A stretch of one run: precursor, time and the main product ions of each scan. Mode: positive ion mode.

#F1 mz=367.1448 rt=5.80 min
Mass	norm. int.
184.946	0.10
216.981	0.13
223.131	0.19
225.153	0.17
241.148	0.22
256.863	0.14
261.172	0.34
269.179	0.20
287.192	1.00
287.236	0.12
288.137	0.10
288.194	0.13
289.225	0.14
305.199	0.54
331.189	0.13
349.144	0.19
365.159	0.11
367.147	0.67

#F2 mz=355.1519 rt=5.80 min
Mass	norm. int.
115.886	0.05
127.116	0.07
133.103	0.04
142.938	0.10
209.150	0.09
233.236	0.07
263.228	0.04
264.238	0.05
282.280	0.11
310.903	0.05
312.200	0.04
313.202	0.05
319.260	0.06
327.195	0.08
339.131	0.04
353.196	0.05
353.221	0.05
355.154	1.00

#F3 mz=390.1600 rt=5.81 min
Mass	norm. int.
96.091	0.17
121.101	0.18
225.151	0.20
243.095	0.19
243.163	0.16
253.143	0.18
273.177	0.15
287.196	0.24
367.024	0.14
367.146	0.74
368.150	0.22
369.004	0.14
371.141	0.18
372.174	0.15
376.654	0.32
377.202	0.16
385.157	1.00
387.156	0.22

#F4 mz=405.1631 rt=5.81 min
Mass	norm. int.
107.086	0.41
113.130	0.24
173.109	0.32
187.107	0.27
243.164	0.38
269.181	0.27
287.189	0.59
299.071	0.29
303.156	0.36
358.717	0.28
367.151	0.40
367.190	0.33
383.132	0.36
385.159	1.00
387.158	0.29
393.856	0.37
403.243	0.26
405.157	0.79

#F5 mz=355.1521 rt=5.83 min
Mass	norm. int.
142.938	0.06
161.059	0.05
245.223	0.04
257.955	0.08
265.090	0.04
271.246	0.04
277.198	0.05
281.128	0.05
288.922	0.06
290.340	0.07
308.902	0.04
313.860	0.04
317.049	0.05
327.179	0.04
332.162	0.07
334.911	0.07
337.157	0.04
355.151	1.00

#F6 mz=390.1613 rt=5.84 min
Mass	norm. int.
113.062	0.16
117.070	0.17
118.092	0.18
119.086	0.18
167.039	0.15
183.109	0.19
225.129	0.19
240.932	0.20
241.155	0.35
279.143	0.29
287.189	0.19
305.195	0.20
316.859	0.17
361.889	0.17
367.144	1.00
370.875	0.17
376.660	0.16
385.159	0.58

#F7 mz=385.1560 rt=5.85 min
Mass	norm. int.
225.160	0.06
227.071	0.05
241.146	0.17
243.168	0.16
250.179	0.05
251.095	0.06
287.192	0.26
288.195	0.11
290.191	0.06
305.204	0.21
306.196	0.07
307.165	0.06
328.375	0.05
350.132	0.07
367.145	1.00
383.238	0.11
383.324	0.07
385.160	0.41

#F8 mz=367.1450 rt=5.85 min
Mass	norm. int.
154.919	0.36
167.038	0.29
225.152	0.37
243.159	0.31
259.157	0.69
261.175	0.43
267.846	0.30
270.187	0.38
276.115	0.34
278.167	0.34
279.179	0.52
287.194	1.00
288.187	0.38
305.201	0.82
327.168	0.29
345.059	0.32
365.137	0.53
367.149	0.71

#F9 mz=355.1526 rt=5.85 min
Mass	norm. int.
142.939	0.13
155.141	0.09
203.016	0.14
209.117	0.13
221.191	0.18
235.120	0.19
287.179	0.09
293.164	0.12
293.213	0.15
297.300	0.12
314.203	0.10
323.215	0.11
331.302	0.10
337.115	0.13
339.186	0.09
353.143	0.20
353.231	0.20
355.150	1.00

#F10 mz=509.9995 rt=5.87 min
Mass	norm. int.
85.099	0.53
117.090	0.51
133.086	0.54
152.111	0.62
161.099	1.00
225.007	0.52
304.013	0.60
384.284	0.46
391.221	0.46
433.944	0.62
436.749	0.57
491.277	0.64
492.963	0.54
498.508	0.77
498.991	0.71
499.036	0.47
507.487	0.95
508.099	0.88

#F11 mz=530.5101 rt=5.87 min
Mass	norm. int.
125.059	0.51
135.123	0.53
175.140	0.64
186.125	0.63
211.070	0.63
252.912	0.56
293.008	0.57
343.106	0.54
357.144	0.55
361.206	0.63
410.298	0.66
415.287	0.66
445.973	0.65
479.339	0.63
492.521	0.74
505.456	0.56
507.495	1.00
527.340	0.52

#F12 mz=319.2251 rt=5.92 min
Mass	norm. int.
106.086	0.26
195.976	0.10
230.931	0.16
256.235	0.26
260.906	0.14
289.136	0.02
301.209	0.45
302.026	0.07
308.915	0.11
309.733	0.06
310.104	0.06
317.186	0.14
317.291	0.12
319.222	1.00

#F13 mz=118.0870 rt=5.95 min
Mass	norm. int.
100.030	0.11
106.497	0.16
118.088	1.00

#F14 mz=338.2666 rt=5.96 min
Mass	norm. int.
147.122	0.05
193.087	0.02
209.119	0.02
225.891	0.09
235.124	0.07
302.886	0.04
304.258	0.06
323.898	0.05
336.056	0.07
338.264	1.00

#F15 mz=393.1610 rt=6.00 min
Mass	norm. int.
98.979	0.42
225.151	0.49
240.935	0.46
241.071	0.31
241.189	0.31
243.190	0.39
261.192	0.43
279.187	0.38
288.195	0.43
297.242	1.00
331.215	0.59
334.861	0.33
349.224	0.67
356.188	0.32
377.196	0.44
382.180	0.30
390.025	0.34
393.161	0.42

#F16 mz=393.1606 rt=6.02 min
Mass	norm. int.
174.970	0.53
175.147	0.33
179.165	0.37
181.084	0.33
225.148	0.43
231.053	0.46
241.147	0.46
253.204	0.37
261.174	0.42
269.239	0.46
277.181	0.35
297.245	1.00
331.211	0.47
377.203	0.45
379.679	0.32
385.202	0.43
387.221	0.38
391.198	0.32

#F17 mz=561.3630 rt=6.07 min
Mass	norm. int.
89.059	0.62
103.081	0.62
187.116	0.67
221.111	0.64
235.135	0.66
256.850	0.59
294.339	0.57
309.276	0.67
341.723	0.60
343.160	0.57
345.209	0.89
347.210	0.63
352.151	0.64
453.860	0.69
471.298	0.67
545.357	0.68
552.769	0.72
559.371	1.00

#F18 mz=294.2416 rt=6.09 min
Mass	norm. int.
126.091	0.14
166.994	0.17
185.136	0.10
201.086	0.13
203.103	0.23
207.782	0.06
209.016	0.05
241.079	0.11
246.066	0.21
259.195	0.12
260.205	0.13
273.136	0.12
277.220	0.36
284.903	0.20
294.238	1.00

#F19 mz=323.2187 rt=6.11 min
Mass	norm. int.
186.995	0.07
217.203	0.06
218.202	0.09
247.090	0.07
255.893	0.06
276.894	0.05
279.084	0.08
290.072	0.05
299.110	0.05
305.883	0.07
308.176	0.06
321.249	0.05
323.219	1.00

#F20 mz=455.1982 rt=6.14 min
Mass	norm. int.
175.139	0.05
191.088	0.05
197.010	0.05
219.175	0.05
223.138	0.07
241.146	0.06
243.162	0.15
261.180	0.11
287.189	0.20
331.211	0.08
357.235	0.09
359.857	0.06
375.239	0.15
437.188	1.00
437.346	0.07
438.195	0.18
453.312	0.07
455.196	0.40

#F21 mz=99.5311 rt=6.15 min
Mass	norm. int.
79.019	0.90
88.024	1.00
90.945	0.24
97.028	0.42

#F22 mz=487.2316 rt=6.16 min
Mass	norm. int.
93.068	0.02
117.089	0.02
227.207	0.02
266.151	0.02
274.835	0.03
350.886	0.03
363.114	0.03
367.290	0.03
373.787	0.03
375.240	0.03
407.270	0.05
427.325	0.03
467.296	0.03
469.329	0.02
473.851	0.02
485.210	0.07
485.337	0.05
487.233	1.00

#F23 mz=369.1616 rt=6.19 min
Mass	norm. int.
136.920	0.07
154.925	0.08
172.943	0.05
190.953	0.20
192.873	0.05
208.967	0.05
223.923	0.08
227.089	0.09
232.923	0.10
267.897	0.08
293.052	0.05
293.190	0.07
321.125	0.05
330.864	0.07
333.138	0.06
339.882	0.06
351.162	0.06
369.162	1.00

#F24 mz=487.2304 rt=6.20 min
Mass	norm. int.
178.126	0.03
189.057	0.03
227.127	0.02
273.924	0.03
309.062	0.04
367.287	0.04
371.328	0.03
408.339	0.03
425.297	0.03
427.833	0.03
447.728	0.03
453.306	0.03
469.098	0.03
484.208	0.03
485.202	0.03
485.295	0.03
485.329	0.05
487.231	1.00

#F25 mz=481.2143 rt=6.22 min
Mass	norm. int.
177.167	0.08
204.032	0.07
241.148	0.08
243.158	0.07
250.097	0.07
277.081	0.07
287.184	0.15
331.218	0.15
333.705	0.07
349.240	0.11
357.236	0.08
375.245	0.11
401.258	0.10
412.176	0.08
419.264	0.15
441.339	0.07
472.927	0.08
481.212	1.00

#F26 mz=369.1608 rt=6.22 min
Mass	norm. int.
154.928	0.20
173.098	0.16
190.949	0.29
199.042	0.12
208.111	0.15
208.962	0.49
210.899	0.18
217.147	0.11
221.925	0.15
237.215	0.11
324.323	0.14
340.882	0.12
341.125	0.12
345.206	0.11
347.181	0.11
351.144	0.35
354.337	0.11
369.162	1.00

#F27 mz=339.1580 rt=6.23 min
Mass	norm. int.
137.096	0.12
183.098	0.17
235.240	0.09
241.139	0.12
250.944	0.18
252.871	0.13
275.053	0.11
281.881	0.09
289.166	0.13
296.212	0.13
296.301	0.15
299.888	0.19
310.870	0.05
320.966	0.19
337.104	0.43
337.189	0.06
337.225	0.07
339.155	1.00

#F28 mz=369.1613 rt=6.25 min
Mass	norm. int.
97.027	0.37
109.101	0.46
162.139	0.44
175.061	0.50
208.965	0.39
229.190	0.36
241.009	0.58
253.144	0.45
281.169	0.35
285.094	0.37
332.812	0.43
335.137	0.36
348.189	0.43
351.329	0.47
352.158	0.38
362.150	0.62
367.143	0.39
367.257	1.00

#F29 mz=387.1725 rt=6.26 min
Mass	norm. int.
101.054	0.44
190.953	0.35
258.901	0.55
263.061	0.25
283.281	0.56
287.164	0.44
297.182	0.29
309.960	0.44
336.875	0.50
340.198	0.24
343.191	0.29
351.146	0.29
352.875	0.37
369.157	1.00
370.154	0.36
370.254	0.27
370.886	0.42
387.169	0.39

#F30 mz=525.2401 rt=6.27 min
Mass	norm. int.
166.089	0.01
207.057	0.02
233.070	0.03
243.162	0.02
251.078	0.02
261.173	0.05
287.189	0.04
288.195	0.02
313.203	0.02
331.216	0.03
357.228	0.03
375.239	0.04
419.266	0.04
445.281	0.13
446.281	0.03
497.819	0.02
522.315	0.01
525.241	1.00

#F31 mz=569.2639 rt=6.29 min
Mass	norm. int.
215.058	0.03
225.069	0.03
227.199	0.04
233.073	0.07
251.097	0.03
277.093	0.07
287.189	0.04
295.182	0.03
309.280	0.04
331.214	0.06
375.248	0.04
401.254	0.04
445.289	0.06
446.283	0.03
489.308	0.19
490.316	0.08
567.214	0.06
569.266	1.00

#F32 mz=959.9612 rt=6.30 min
Mass	norm. int.
245.126	0.39
253.132	0.25
282.248	0.28
389.152	0.27
488.844	0.27
489.771	0.29
530.284	0.27
531.268	0.32
752.898	0.30
781.533	0.27
810.832	0.28
828.161	0.26
833.472	0.26
921.997	0.26
945.013	0.28
956.606	0.36
957.585	0.42
959.967	1.00

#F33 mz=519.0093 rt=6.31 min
Mass	norm. int.
133.089	0.22
199.092	0.22
202.012	0.16
226.020	0.17
256.967	0.16
263.174	0.17
277.100	0.19
308.911	0.17
309.278	0.26
316.060	0.27
343.205	0.21
404.994	0.18
439.809	0.18
442.482	0.15
498.975	0.28
507.510	0.68
508.007	0.26
517.362	1.00

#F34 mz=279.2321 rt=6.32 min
Mass	norm. int.
81.069	0.21
83.056	0.16
93.070	0.38
95.086	0.33
109.099	0.16
135.076	0.23
141.090	0.27
144.057	0.16
153.093	0.45
164.123	0.17
175.151	0.21
194.123	0.21
219.210	1.00
221.916	0.32
230.744	0.35
243.218	0.47
261.217	0.16
263.171	0.19

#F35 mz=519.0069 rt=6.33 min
Mass	norm. int.
109.070	0.15
117.094	0.16
233.066	0.15
283.265	0.20
284.234	0.14
315.154	0.15
329.173	0.15
403.289	0.17
404.497	0.17
423.691	0.15
431.178	0.15
476.799	0.16
498.486	0.61
507.499	0.52
507.998	0.27
516.281	0.16
517.311	0.24
517.378	1.00

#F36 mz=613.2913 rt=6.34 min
Mass	norm. int.
111.084	0.04
177.111	0.05
188.104	0.04
189.043	0.04
207.050	0.04
225.069	0.06
233.081	0.06
251.083	0.07
259.082	0.04
331.208	0.05
419.271	0.04
445.281	0.11
489.318	0.10
533.332	0.18
534.339	0.07
535.348	0.04
609.776	0.04
613.294	1.00

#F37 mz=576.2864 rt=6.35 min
Mass	norm. int.
87.050	0.35
89.061	0.27
102.067	0.29
113.128	0.33
133.083	0.26
177.108	0.58
193.124	0.25
227.129	0.27
266.947	0.30
361.209	0.28
370.830	0.28
387.793	0.26
446.253	0.26
455.336	0.28
495.387	0.71
496.403	0.42
574.359	0.34
576.286	1.00

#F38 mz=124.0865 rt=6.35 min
Mass	norm. int.
124.090	1.00
124.105	0.49
124.401	0.05

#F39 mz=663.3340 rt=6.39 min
Mass	norm. int.
227.127	0.01
321.878	0.01
459.831	0.01
542.246	0.01
543.388	0.12
544.392	0.03
545.391	0.01
547.360	0.01
552.330	0.01
561.400	0.01
562.399	0.03
563.401	0.03
565.774	0.01
584.398	0.01
637.880	0.01
661.305	0.01
661.396	0.01
663.336	1.00

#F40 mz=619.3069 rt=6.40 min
Mass	norm. int.
161.063	0.09
219.053	0.10
254.074	0.11
254.925	0.09
259.100	0.13
279.183	0.10
306.276	0.10
387.272	0.12
412.856	0.09
470.144	0.10
482.845	0.09
499.359	0.19
538.300	0.14
539.418	0.12
576.498	0.11
617.367	0.12
617.466	0.09
619.307	1.00

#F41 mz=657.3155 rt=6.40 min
Mass	norm. int.
131.076	0.09
230.155	0.09
233.068	0.12
277.093	0.12
331.220	0.09
401.308	0.13
442.197	0.10
474.807	0.08
519.251	0.08
530.837	0.09
549.098	0.09
561.399	0.99
562.398	0.33
577.356	0.24
577.467	0.08
645.770	0.11
655.370	0.10
657.316	1.00

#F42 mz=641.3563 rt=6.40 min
Mass	norm. int.
102.067	0.10
111.116	0.11
121.101	0.09
153.094	0.10
185.084	0.10
255.230	0.10
271.205	0.12
299.200	0.09
337.314	0.09
372.855	0.12
418.892	0.13
433.297	0.12
452.325	0.11
524.176	0.11
561.323	0.11
561.393	1.00
562.407	0.39
639.425	0.17

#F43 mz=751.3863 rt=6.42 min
Mass	norm. int.
87.047	0.04
137.103	0.04
168.107	0.04
183.104	0.04
210.117	0.06
240.104	0.03
265.101	0.03
267.156	0.03
376.262	0.04
383.119	0.03
397.183	0.04
631.441	0.15
632.436	0.08
632.478	0.07
650.445	0.06
671.493	0.06
686.976	0.03
751.386	1.00

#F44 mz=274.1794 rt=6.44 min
Mass	norm. int.
147.104	0.14
202.116	0.11
214.913	0.05
219.205	0.05
223.085	0.09
229.144	0.04
239.952	0.03
240.052	0.03
257.241	0.04
259.198	0.08
274.180	1.00

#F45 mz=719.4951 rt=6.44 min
Mass	norm. int.
158.117	0.04
269.248	0.04
281.251	0.05
312.998	0.04
461.797	0.03
471.374	0.04
474.789	0.04
491.258	0.04
529.295	0.04
561.339	0.04
568.253	0.03
575.261	0.03
622.643	0.03
652.531	0.03
717.180	0.04
717.445	0.09
717.488	0.03
719.490	1.00

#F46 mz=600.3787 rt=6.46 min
Mass	norm. int.
90.065	0.05
117.091	0.05
133.086	0.04
222.154	0.06
227.197	0.22
254.151	0.05
342.190	0.05
364.273	0.04
419.179	0.04
422.244	0.05
449.329	0.04
454.311	0.05
488.536	0.04
566.823	0.04
597.369	0.10
597.899	0.12
598.364	0.06
600.377	1.00

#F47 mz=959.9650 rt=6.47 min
Mass	norm. int.
117.089	0.34
239.134	0.23
274.927	0.27
340.880	0.26
361.214	0.27
387.168	0.29
399.185	0.23
452.441	0.38
462.260	0.21
660.386	0.22
697.345	0.24
701.700	0.22
705.349	0.25
737.240	0.24
783.405	0.26
795.042	0.30
901.472	0.24
959.962	1.00

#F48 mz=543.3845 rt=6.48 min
Mass	norm. int.
89.057	0.10
107.071	0.07
134.086	0.06
213.223	0.07
281.249	0.07
305.829	0.07
345.301	0.08
389.318	0.08
399.362	0.07
439.252	0.10
444.334	0.08
449.079	0.08
461.766	0.07
511.304	0.09
523.354	0.07
540.835	0.09
541.337	0.29
543.386	1.00

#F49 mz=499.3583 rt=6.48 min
Mass	norm. int.
89.059	0.14
97.105	0.09
129.081	0.10
133.087	0.43
139.077	0.10
151.111	0.09
163.084	0.08
169.205	0.09
181.023	0.10
344.226	0.08
344.890	0.10
355.204	0.08
371.249	0.09
377.231	0.08
386.888	0.09
483.138	0.08
488.809	0.08
499.364	1.00

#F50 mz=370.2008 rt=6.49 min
Mass	norm. int.
112.109	0.03
149.023	1.00
150.025	0.11
167.031	0.07
167.137	0.04
192.066	0.03
206.128	0.05
216.099	0.04
222.089	0.05
233.119	0.20
234.123	0.06
250.089	0.06
251.133	0.04
268.093	0.13
269.096	0.04
315.155	0.05
337.389	0.04
368.294	0.04

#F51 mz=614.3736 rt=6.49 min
Mass	norm. int.
133.084	0.16
147.104	0.12
197.021	0.08
209.157	0.08
227.201	0.51
315.263	0.10
363.825	0.08
386.016	0.09
483.844	0.08
498.326	0.10
521.857	0.10
579.851	0.09
595.324	0.10
611.361	0.17
611.867	0.16
611.894	0.16
612.397	0.14
614.375	1.00

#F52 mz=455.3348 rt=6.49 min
Mass	norm. int.
99.117	0.41
159.126	0.37
255.169	0.47
331.177	0.34
356.242	0.44
359.867	0.42
366.087	0.46
386.825	0.47
395.177	0.42
395.297	0.49
405.891	0.37
428.833	0.42
433.190	0.45
435.193	0.37
446.770	0.36
453.289	0.56
453.767	0.52
455.340	1.00

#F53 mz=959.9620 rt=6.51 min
Mass	norm. int.
243.126	0.04
269.265	0.05
285.024	0.04
349.108	0.06
433.255	0.05
461.161	0.04
513.300	0.05
567.273	0.05
598.089	0.05
702.997	0.05
762.888	0.05
786.470	0.04
789.257	0.04
905.941	0.05
940.879	0.04
956.323	0.06
957.635	1.00
959.974	0.04

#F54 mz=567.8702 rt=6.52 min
Mass	norm. int.
103.075	0.07
177.112	0.04
183.171	0.05
225.109	0.04
227.201	1.00
227.244	0.05
228.203	0.20
231.133	0.04
234.070	0.04
263.246	0.04
269.250	0.03
303.188	0.08
333.188	0.04
505.919	0.04
517.326	0.04
551.800	0.03
555.611	0.04
559.859	0.05

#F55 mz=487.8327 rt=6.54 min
Mass	norm. int.
143.109	0.62
183.099	0.82
195.123	0.48
227.201	1.00
288.152	0.77
393.281	0.48
397.158	0.51
399.295	0.77
427.196	0.47
432.264	0.63
437.105	0.53
443.850	0.48
452.031	0.79
463.245	0.51
465.301	0.50
469.862	0.61
472.510	0.57
485.321	0.88

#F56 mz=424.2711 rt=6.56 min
Mass	norm. int.
113.098	0.11
133.084	0.09
174.103	0.09
188.033	0.12
220.940	0.11
239.151	0.59
255.048	0.09
263.125	0.09
313.270	0.09
342.854	0.10
345.137	0.08
404.362	0.09
407.283	0.18
410.356	0.09
413.268	0.09
414.282	0.09
421.254	0.12
424.270	1.00

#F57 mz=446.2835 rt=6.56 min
Mass	norm. int.
100.950	0.19
107.059	0.25
124.118	0.39
147.104	0.21
265.193	0.43
272.158	0.30
278.104	0.22
285.159	0.30
308.109	0.22
334.001	0.22
369.381	0.33
385.283	0.22
386.188	0.44
396.204	0.22
413.010	0.34
435.817	0.30
444.332	0.43
446.281	1.00

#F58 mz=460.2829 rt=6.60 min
Mass	norm. int.
85.100	0.03
87.039	0.05
133.083	0.05
147.101	0.03
181.083	0.03
183.177	0.05
227.200	1.00
228.205	0.17
229.200	0.05
239.135	0.04
259.216	0.03
260.169	0.04
442.222	0.03
457.263	0.04
457.320	0.08
457.800	0.09
458.317	0.12
460.282	0.99

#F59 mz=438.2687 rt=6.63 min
Mass	norm. int.
95.085	0.07
103.076	0.05
140.066	0.05
168.077	0.07
177.109	0.05
201.053	0.05
227.199	0.50
228.204	0.19
271.191	0.05
271.932	0.07
289.203	0.05
336.190	0.06
374.219	0.05
396.182	0.06
415.182	0.05
421.350	0.08
435.769	0.10
438.269	1.00

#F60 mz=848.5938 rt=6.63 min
Mass	norm. int.
103.074	0.17
133.085	0.05
227.200	0.93
229.210	0.03
239.070	0.04
265.145	0.03
271.231	0.06
319.940	0.03
368.363	0.04
374.837	0.04
383.192	0.04
437.181	0.04
441.182	0.03
560.722	0.03
696.414	0.03
807.990	0.04
808.041	0.07
848.591	1.00

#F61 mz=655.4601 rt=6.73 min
Mass	norm. int.
103.078	0.06
133.086	0.07
147.106	0.03
177.111	0.04
191.129	0.05
227.201	1.00
228.205	0.25
253.176	0.05
255.231	0.18
256.234	0.04
271.230	0.05
347.155	0.03
359.277	0.11
418.796	0.05
449.243	0.04
653.440	0.26
653.499	0.04
655.466	0.09

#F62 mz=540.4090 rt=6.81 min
Mass	norm. int.
103.082	0.02
227.201	1.00
228.203	0.14
359.289	0.02
523.378	0.03
540.412	0.67

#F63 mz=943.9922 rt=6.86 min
Mass	norm. int.
101.061	0.09
235.132	0.07
264.147	0.07
300.196	0.09
373.237	0.07
375.256	0.08
379.160	0.09
381.832	0.07
395.480	0.09
412.195	0.10
427.210	0.11
701.389	0.09
744.439	0.08
787.964	0.08
814.500	0.09
845.464	0.10
892.552	0.08
943.988	1.00

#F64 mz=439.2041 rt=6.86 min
Mass	norm. int.
161.095	0.12
165.129	0.11
225.195	0.13
240.103	0.12
254.097	0.14
271.201	0.11
289.207	0.32
315.220	0.14
325.209	0.12
332.360	0.13
359.213	0.12
359.253	0.29
360.242	0.20
421.195	0.78
422.197	0.12
423.188	0.23
427.857	0.12
439.206	1.00

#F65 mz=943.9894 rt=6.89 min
Mass	norm. int.
133.094	0.09
248.128	0.08
268.152	0.07
276.282	0.07
344.190	0.11
347.311	0.08
405.223	0.07
429.229	0.07
430.206	0.08
439.210	0.07
510.174	0.07
656.923	0.07
715.387	0.07
848.926	0.10
907.035	0.07
925.456	0.10
933.579	0.07
943.993	1.00

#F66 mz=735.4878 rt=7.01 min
Mass	norm. int.
110.075	0.02
136.082	0.03
158.117	0.02
195.098	0.02
275.221	0.02
403.156	0.02
426.239	0.02
466.236	0.03
471.751	0.03
485.274	0.02
505.262	0.02
507.234	0.02
531.304	0.02
619.398	0.03
619.446	0.02
683.865	0.02
690.420	0.02
735.483	1.00

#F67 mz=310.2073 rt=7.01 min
Mass	norm. int.
141.099	0.07
147.048	0.06
175.100	0.06
202.120	0.09
203.063	0.06
218.888	0.06
219.088	0.05
237.142	0.07
238.150	0.13
239.151	0.07
252.912	0.08
265.175	0.06
270.111	0.07
274.178	0.23
290.887	0.05
291.143	0.11
294.245	0.06
310.209	1.00

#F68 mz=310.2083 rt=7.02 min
Mass	norm. int.
131.000	0.02
141.092	0.06
201.079	0.05
219.090	0.06
223.090	0.05
231.146	0.08
238.150	0.14
250.109	0.02
251.127	0.08
252.121	0.04
256.877	0.06
272.088	0.05
274.179	0.14
277.158	0.05
289.116	0.07
290.889	0.03
308.211	0.06
310.207	1.00

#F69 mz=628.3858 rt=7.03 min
Mass	norm. int.
133.090	0.03
191.179	0.03
203.182	0.02
218.100	0.04
255.231	0.27
256.235	0.05
269.246	0.13
270.249	0.03
284.262	0.03
317.173	0.02
331.209	0.03
336.366	0.03
446.218	0.03
463.255	0.03
588.970	0.03
625.895	0.08
626.402	0.09
628.389	1.00

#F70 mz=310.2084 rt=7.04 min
Mass	norm. int.
175.101	0.07
181.158	0.05
200.067	0.04
201.115	0.04
202.120	0.08
210.090	0.05
215.102	0.05
216.865	0.06
237.114	0.04
238.124	0.05
239.153	0.05
251.121	0.05
274.127	0.05
274.177	0.25
274.317	0.07
275.177	0.04
291.148	0.09
310.209	1.00

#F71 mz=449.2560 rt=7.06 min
Mass	norm. int.
93.070	0.29
97.014	0.32
160.122	0.46
277.250	0.30
283.190	0.37
301.128	0.24
322.240	0.22
359.120	0.27
361.391	0.36
369.304	0.93
370.300	1.00
414.218	0.34
431.016	0.27
432.215	0.26
439.235	0.37
447.305	0.29
447.337	0.28
449.261	0.63

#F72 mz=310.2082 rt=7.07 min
Mass	norm. int.
135.078	0.06
147.118	0.07
150.971	0.05
194.905	0.10
201.077	0.04
205.076	0.07
218.882	0.04
229.150	0.09
237.108	0.05
259.120	0.06
274.182	0.27
280.127	0.08
280.171	0.06
288.107	0.09
290.895	0.09
291.146	0.06
308.183	0.04
310.207	1.00

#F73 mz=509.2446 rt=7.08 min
Mass	norm. int.
258.223	0.07
269.174	0.17
271.187	0.11
272.191	0.08
289.205	0.17
294.213	0.08
310.211	0.26
310.711	0.08
315.219	0.18
320.129	0.07
377.250	0.11
403.274	0.12
404.283	0.08
429.289	0.12
447.299	0.16
450.271	0.09
498.489	0.10
509.246	1.00

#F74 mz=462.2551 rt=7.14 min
Mass	norm. int.
111.042	0.04
187.144	0.03
195.120	0.03
229.140	0.03
307.227	0.04
327.254	0.03
336.253	0.03
350.268	0.03
352.705	0.03
368.275	0.03
372.265	0.03
444.244	0.54
445.251	0.08
446.262	0.04
447.266	0.03
459.281	0.03
460.308	0.11
462.256	1.00

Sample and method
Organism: Homo sapiens
MS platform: maXis
Preparation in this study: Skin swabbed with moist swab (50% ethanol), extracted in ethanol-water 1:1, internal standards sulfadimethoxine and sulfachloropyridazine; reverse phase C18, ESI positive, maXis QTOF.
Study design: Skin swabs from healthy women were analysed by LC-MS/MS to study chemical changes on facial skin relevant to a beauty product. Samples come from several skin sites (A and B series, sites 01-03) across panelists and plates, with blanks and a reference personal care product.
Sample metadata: extract: ethanol-water 1:1; method: C18 reverse phase, ESI positive, maXis; material: facial skin swab; clinical group: healthy
Project: Shiseido skin samples
Tags: skin, beauty products
